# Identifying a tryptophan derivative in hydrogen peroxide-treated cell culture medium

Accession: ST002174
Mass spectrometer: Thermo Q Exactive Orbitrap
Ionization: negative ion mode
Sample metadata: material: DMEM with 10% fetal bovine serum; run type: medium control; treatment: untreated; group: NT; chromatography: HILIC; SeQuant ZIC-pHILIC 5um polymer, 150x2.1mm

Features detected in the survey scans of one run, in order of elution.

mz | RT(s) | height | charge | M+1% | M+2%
193.0348 | 756 | 6.1e4 | - | - | -
233.9240 | 756 | 2.6e4 | - | - | -
168.8354 | 756 | 2.6e4 | - | - | -
355.0415 | 757 | 2.2e5 | 1 | 10 | -
377.0238 | 757 | 4.5e4 | - | - | -
116.9275 | 757 | 4.1e4 | - | - | -
219.0619 | 757 | 4.1e4 | - | - | -
332.9521 | 757 | 3.6e4 | - | - | -
371.0066 | 757 | 3.1e4 | - | - | -
355.0291 | 757 | 2.9e4 | - | - | -
220.0589 | 759 | 5.4e4 | - | - | -
91.0390 | 760 | 7.8e4 | - | - | -
307.1513 | 762 | 8.0e4 | 1 | 13 | -
194.9053 | 762 | 6.3e4 | - | - | -
453.0188 | 762 | 3.7e4 | - | - | -
167.0011 | 762 | 3.6e4 | - | - | -
118.9172 | 762 | 2.8e4 | - | - | -
214.9390 | 762 | 2.4e4 | - | - | -
240.0311 | 762 | 2.4e4 | - | - | -
194.9962 | 763 | 1.1e5 | - | - | -
235.9914 | 763 | 7.3e4 | - | - | -
158.9432 | 763 | 5.5e4 | - | - | -
313.9691 | 763 | 5.2e4 | - | - | -
136.0228 | 763 | 3.4e4 | - | - | -
192.9190 | 763 | 2.9e4 | - | - | -
314.9655 | 764 | 2.1e5 | - | - | -
196.9282 | 764 | 5.9e4 | - | - | -
91.0290 | 764 | 5.1e4 | - | - | -
392.9431 | 764 | 4.3e4 | - | - | -
348.9125 | 764 | 2.5e4 | - | - | -
130.9976 | 766 | 8.3e4 | - | - | -
163.0239 | 766 | 6.9e4 | - | - | -
132.9843 | 766 | 4.6e4 | - | - | -
312.8912 | 766 | 4.2e4 | - | - | -
431.0366 | 766 | 3.4e4 | - | - | -
96.9855 | 767 | 1.1e5 | - | - | -
132.9289 | 767 | 2.6e4 | - | - | -
133.0400 | 768 | 2.0e5 | - | - | -
316.9543 | 768 | 8.4e4 | - | - | -
136.0232 | 770 | 1.1e5 | - | - | -
